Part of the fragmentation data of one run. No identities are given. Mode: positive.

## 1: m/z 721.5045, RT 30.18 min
591.2961 [332]  595.1937 [238]  633.3531 [261]  636.2387 [373]  647.3686 [268]  661.3956 [697]  663.3171 [329]  702.5100 [397]  703.4859 [999]  704.4842 [297]

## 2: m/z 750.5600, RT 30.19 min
100.1151 [677]  127.0408 [650]  137.1053 [720]  153.0044 [563]  313.7731 [645]  413.3270 [782]  461.2310 [607]  670.5860 [704]  692.3051 [999]

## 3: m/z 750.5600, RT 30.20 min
609.0510 [140]  614.3201 [110]  663.3485 [151]  665.3387 [236]  690.7416 [145]  692.2576 [332]  720.4674 [108]  732.5672 [426]  733.6638 [226]  750.5563 [999]

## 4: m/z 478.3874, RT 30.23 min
297.2996 [260]  343.1045 [686]  347.2146 [175]  349.2538 [227]  418.3037 [387]  419.1793 [369]  420.1882 [192]  436.9983 [198]  460.3343 [999]  461.3309 [719]

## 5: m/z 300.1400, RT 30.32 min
103.0089 [115]  125.0215 [189]  154.1828 [100]  197.1708 [177]  239.9894 [343]  241.1450 [132]  245.0896 [291]  254.1274 [291]  282.2214 [999]  283.2082 [338]

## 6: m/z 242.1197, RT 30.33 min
98.0639 [166]  138.0036 [106]  169.1228 [399]  181.9328 [999]  183.0759 [132]  200.0596 [199]  206.0783 [204]  223.0163 [157]  224.1523 [564]  225.1996 [204]

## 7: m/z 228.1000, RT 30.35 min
140.0729 [132]  167.8535 [468]  169.1323 [196]  170.1639 [209]  174.9980 [158]  186.0377 [194]  192.2325 [317]  193.1827 [151]  210.1725 [999]  211.1986 [433]

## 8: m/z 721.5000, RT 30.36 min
123.0417 [598]  137.0571 [396]  181.0835 [364]  195.0970 [394]  197.0784 [684]  255.1209 [388]  357.1467 [694]  371.1634 [999]  372.1623 [385]  605.3744 [406]

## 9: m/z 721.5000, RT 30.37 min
517.3353 [219]  591.3715 [238]  595.3204 [472]  607.2236 [217]  633.4517 [220]  636.3503 [320]  661.5356 [999]  686.6555 [234]  703.6506 [813]  704.5179 [347]

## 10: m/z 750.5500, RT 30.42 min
123.0413 [337]  160.9218 [301]  206.9531 [290]  266.1480 [320]  371.1632 [318]  464.3535 [305]  581.5862 [272]  651.7211 [338]  692.3035 [391]  750.5546 [999]

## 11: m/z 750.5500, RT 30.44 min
614.1924 [333]  615.2387 [284]  632.3227 [193]  665.2156 [364]  687.5363 [213]  690.8798 [440]  692.5549 [323]  715.5907 [277]  732.6041 [999]  733.5339 [315]

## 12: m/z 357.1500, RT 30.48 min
137.0456 [336]  197.0526 [321]  209.0391 [826]  265.1196 [328]  269.1009 [303]  283.1751 [497]  297.1682 [249]  315.2260 [198]  321.2689 [204]  339.1597 [999]

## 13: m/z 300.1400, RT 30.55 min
184.0872 [150]  205.8171 [111]  224.9728 [164]  228.1113 [271]  239.9527 [171]  240.9780 [217]  245.1137 [259]  268.2193 [310]  282.0875 [418]  283.0747 [999]

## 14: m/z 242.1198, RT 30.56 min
98.1196 [115]  169.0367 [309]  182.0543 [999]  183.0578 [326]  183.9663 [108]  200.1905 [171]  206.1996 [133]  214.1811 [56]  224.1054 [887]  225.1437 [332]

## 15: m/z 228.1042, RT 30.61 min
140.0799 [264]  141.9084 [296]  167.9638 [674]  168.9543 [366]  170.0876 [641]  182.1595 [396]  187.0507 [272]  193.1268 [385]  210.0766 [776]  211.1644 [999]

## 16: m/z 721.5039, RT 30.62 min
123.0413 [999]  137.0573 [504]  181.0827 [845]  195.0988 [504]  357.1469 [628]  371.1631 [958]  372.1652 [721]  385.1763 [494]  595.3377 [460]  605.3730 [462]

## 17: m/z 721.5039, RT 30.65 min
387.0583 [235]  531.3546 [243]  585.0992 [300]  591.3774 [421]  595.3259 [325]  636.2556 [391]  661.4059 [999]  702.6964 [252]  703.5295 [745]  704.5034 [236]

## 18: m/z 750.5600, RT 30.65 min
92.0723 [380]  122.9178 [342]  131.1233 [355]  141.9817 [346]  157.9829 [337]  489.8523 [430]  529.2826 [330]  551.7383 [447]  612.2178 [368]  750.5659 [999]

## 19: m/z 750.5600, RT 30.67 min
614.2943 [438]  620.7094 [272]  663.4731 [354]  665.3256 [867]  690.4680 [573]  691.3517 [219]  692.4363 [583]  715.5692 [239]  732.4571 [999]  733.6577 [608]

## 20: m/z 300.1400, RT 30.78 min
114.0747 [618]  133.1741 [329]  168.1255 [256]  181.1097 [330]  196.0349 [672]  226.0261 [280]  239.9300 [227]  244.9312 [566]  282.2608 [453]  283.2349 [999]

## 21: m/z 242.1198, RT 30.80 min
98.0237 [165]  169.1068 [252]  181.9525 [999]  182.9688 [214]  184.0471 [277]  196.0739 [165]  198.1739 [242]  200.0488 [230]  224.1652 [770]  225.1306 [385]

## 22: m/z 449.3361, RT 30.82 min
123.0415 [570]  123.1157 [555]  193.0859 [393]  335.1822 [526]  337.2343 [763]  347.2869 [423]  361.3066 [550]  371.1937 [563]  389.2232 [563]  431.3122 [999]

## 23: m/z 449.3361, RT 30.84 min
349.1124 [112]  361.2382 [277]  389.1569 [637]  391.0934 [185]  392.0899 [103]  403.2284 [119]  413.3149 [136]  431.2368 [999]  432.3043 [244]  440.4315 [121]

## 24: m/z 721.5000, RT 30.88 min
123.0419 [469]  137.0563 [393]  195.0971 [503]  197.0788 [498]  357.1469 [584]  371.1626 [999]  372.1638 [367]  385.1808 [316]  595.3409 [431]  661.4294 [319]

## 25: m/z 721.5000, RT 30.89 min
585.1084 [355]  589.4247 [256]  595.3546 [331]  636.1002 [630]  647.3573 [276]  661.5154 [823]  685.4811 [250]  702.6287 [329]  703.5800 [999]  704.5173 [475]

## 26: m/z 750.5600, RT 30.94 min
615.1340 [139]  663.6365 [113]  665.3203 [300]  690.5101 [246]  691.4682 [138]  692.3718 [242]  715.5999 [105]  732.3286 [281]  733.2859 [233]  750.5666 [999]

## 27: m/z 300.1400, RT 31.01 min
142.9349 [179]  167.9981 [219]  185.8501 [80]  226.1847 [249]  238.2599 [111]  241.9754 [83]  245.1441 [476]  258.1572 [92]  282.1823 [263]  283.2839 [999]

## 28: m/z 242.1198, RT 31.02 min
98.1018 [147]  169.1477 [219]  182.0039 [955]  183.1568 [518]  184.1779 [231]  196.1210 [274]  200.1158 [237]  206.2379 [156]  224.0088 [999]  225.2255 [695]

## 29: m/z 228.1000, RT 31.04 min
112.1024 [179]  154.1260 [166]  167.9373 [950]  169.0232 [309]  169.9899 [362]  186.0401 [233]  186.9678 [336]  192.1690 [499]  210.1570 [999]  211.1704 [726]

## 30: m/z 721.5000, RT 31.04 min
123.0414 [843]  181.0834 [546]  195.0978 [383]  197.0777 [693]  357.1469 [923]  371.1608 [999]  372.1667 [655]  385.1738 [500]  595.3361 [762]  661.4404 [502]

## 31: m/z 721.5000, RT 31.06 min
585.1979 [259]  586.0890 [186]  591.3804 [230]  595.3436 [412]  636.2781 [357]  661.3879 [861]  663.4194 [229]  685.4156 [183]  703.5229 [999]  704.4175 [191]

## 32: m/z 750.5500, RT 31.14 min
614.1959 [416]  615.0310 [407]  665.0223 [553]  666.0059 [324]  689.8904 [301]  690.6934 [524]  692.2175 [999]  693.2958 [367]  732.3857 [850]  733.4903 [567]

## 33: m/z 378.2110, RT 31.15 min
97.0649 [393]  113.0590 [366]  236.0678 [354]  261.0431 [549]  262.0462 [999]  279.0531 [558]  280.0585 [786]  290.2514 [391]  360.1096 [920]  360.2877 [382]

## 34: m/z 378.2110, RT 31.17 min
97.0614 [132]  99.0603 [170]  101.1049 [121]  115.0781 [109]  242.0669 [146]  318.2061 [213]  319.2157 [160]  320.3204 [146]  360.2125 [999]  361.2491 [353]

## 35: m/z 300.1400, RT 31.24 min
124.0680 [299]  130.0674 [215]  168.0482 [249]  203.2609 [283]  219.1076 [292]  224.0559 [213]  240.0995 [951]  245.2152 [291]  282.2471 [964]  283.1197 [999]

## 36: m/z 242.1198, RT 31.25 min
169.1083 [309]  182.0420 [999]  182.9727 [160]  184.1961 [220]  196.1058 [215]  200.0953 [165]  206.1066 [155]  223.0370 [104]  224.1731 [695]  225.0639 [269]

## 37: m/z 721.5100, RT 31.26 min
123.0411 [591]  137.0565 [392]  181.0844 [380]  197.0788 [543]  255.1206 [486]  357.1462 [583]  371.1638 [999]  372.1671 [501]  385.1814 [315]  661.4276 [345]

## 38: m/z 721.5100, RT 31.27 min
387.2203 [284]  547.3442 [271]  585.0469 [282]  591.2940 [644]  595.2378 [407]  636.3945 [568]  647.3323 [338]  661.3779 [939]  663.4643 [512]  703.5677 [999]

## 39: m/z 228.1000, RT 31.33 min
128.0152 [225]  167.9691 [727]  169.0312 [504]  170.0335 [502]  186.0767 [212]  186.9817 [345]  192.0603 [644]  193.1365 [246]  210.1502 [999]  211.1219 [625]

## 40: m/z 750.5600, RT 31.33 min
132.0518 [336]  319.6598 [351]  332.8766 [346]  520.1827 [368]  612.9502 [362]  636.3708 [383]  640.9986 [404]  691.2607 [339]  750.5602 [999]

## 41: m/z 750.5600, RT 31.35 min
615.0839 [251]  663.4215 [373]  665.1198 [514]  676.2564 [252]  690.3686 [896]  691.2692 [299]  692.3710 [689]  715.5401 [385]  732.5648 [999]  733.5332 [264]

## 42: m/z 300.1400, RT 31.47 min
97.1031 [336]  102.0406 [301]  153.0135 [523]  188.1967 [274]  228.0840 [221]  239.9947 [607]  244.9587 [502]  257.1136 [172]  282.1384 [832]  283.0500 [999]

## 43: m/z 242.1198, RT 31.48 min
98.0673 [112]  169.2173 [330]  181.9831 [913]  183.0367 [198]  196.1896 [260]  200.0919 [166]  206.0298 [109]  223.2387 [152]  224.1318 [999]  225.1096 [624]

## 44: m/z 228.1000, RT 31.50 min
168.0641 [219]  169.1197 [218]  170.0096 [285]  175.0918 [156]  186.0716 [189]  186.9464 [178]  192.2381 [399]  193.1352 [163]  210.1155 [999]  211.2025 [631]

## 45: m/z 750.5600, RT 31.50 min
145.8520 [651]  193.1001 [594]  246.9217 [615]  322.6604 [612]  341.9776 [599]  346.2487 [609]  357.0927 [536]  396.7313 [530]  444.7220 [538]  750.5693 [999]

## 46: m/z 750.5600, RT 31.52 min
613.9258 [361]  614.9624 [602]  663.3143 [405]  665.1627 [366]  690.5023 [681]  691.5506 [378]  692.2924 [999]  715.1434 [401]  732.2694 [745]  733.5707 [734]

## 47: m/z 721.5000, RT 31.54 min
123.0413 [613]  137.0574 [428]  181.0839 [457]  197.0776 [355]  211.0937 [373]  255.1184 [373]  357.1452 [933]  371.1620 [999]  372.1665 [331]  595.3324 [545]

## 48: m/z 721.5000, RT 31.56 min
585.0005 [293]  591.3179 [605]  595.4268 [516]  633.4307 [312]  636.2561 [425]  661.5472 [785]  663.4081 [598]  685.5154 [413]  703.4978 [999]  704.6176 [396]

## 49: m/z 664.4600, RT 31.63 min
551.4079 [33]  552.3352 [177]  607.4132 [164]  608.3907 [999]  629.5202 [132]  646.6137 [100]  647.5205 [90]

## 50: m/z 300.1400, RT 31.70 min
96.9427 [341]  114.1235 [463]  240.1534 [425]  245.0493 [915]  254.1923 [434]  265.1628 [521]  270.0748 [270]  273.2326 [250]  282.2075 [342]  283.2061 [999]

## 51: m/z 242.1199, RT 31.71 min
169.0536 [263]  182.0457 [999]  182.9858 [157]  184.0087 [157]  199.2036 [103]  200.0038 [184]  206.1825 [98]  214.2112 [86]  223.0876 [174]  224.1785 [640]

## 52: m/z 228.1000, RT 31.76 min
168.0977 [452]  169.1032 [342]  170.0777 [428]  182.2171 [136]  186.1926 [310]  187.0209 [182]  192.1696 [245]  193.1258 [377]  210.1338 [999]  211.0893 [752]

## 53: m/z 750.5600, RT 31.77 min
141.9032 [497]  222.8254 [523]  313.1389 [438]  508.2907 [455]  523.2094 [446]  577.6856 [456]  710.3062 [506]  727.8671 [525]  743.7594 [475]  750.5507 [999]

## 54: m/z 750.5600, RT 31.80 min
595.6766 [240]  614.4551 [270]  620.5838 [231]  665.2202 [616]  690.0423 [562]  691.0739 [268]  692.4005 [624]  714.5394 [224]  732.4832 [999]  733.5408 [438]

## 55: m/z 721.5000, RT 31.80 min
123.0409 [765]  137.0567 [438]  181.0831 [719]  195.0992 [403]  197.0783 [526]  255.1193 [659]  357.1459 [712]  371.1639 [999]  385.1777 [677]  595.3342 [594]

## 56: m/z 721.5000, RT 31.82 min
533.3760 [274]  585.1292 [312]  591.2541 [441]  595.3442 [327]  636.3894 [305]  661.5026 [999]  685.5806 [278]  702.5751 [293]  703.4460 [944]  704.3777 [406]

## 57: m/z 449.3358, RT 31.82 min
109.1006 [664]  123.0413 [523]  123.1164 [627]  337.2334 [553]  347.2906 [455]  361.2568 [432]  361.3047 [626]  375.3275 [387]  389.2156 [622]  431.3140 [999]

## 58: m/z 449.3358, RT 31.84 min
312.9090 [100]  319.1008 [124]  361.2230 [242]  375.1498 [146]  389.1571 [608]  391.2798 [247]  403.0955 [127]  431.2314 [999]  432.1150 [232]  440.4471 [153]

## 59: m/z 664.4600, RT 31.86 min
551.2737 [41]  552.3248 [167]  607.5479 [169]  608.4043 [999]  629.4882 [130]  646.5444 [98]  647.5368 [90]

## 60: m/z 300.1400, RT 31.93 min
106.1345 [97]  151.0252 [105]  153.0774 [94]  195.2457 [146]  212.1809 [144]  240.1428 [127]  241.1918 [225]  268.2416 [123]  283.1984 [197]  300.1401 [999]

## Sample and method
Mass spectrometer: LTQ Velos ETD
This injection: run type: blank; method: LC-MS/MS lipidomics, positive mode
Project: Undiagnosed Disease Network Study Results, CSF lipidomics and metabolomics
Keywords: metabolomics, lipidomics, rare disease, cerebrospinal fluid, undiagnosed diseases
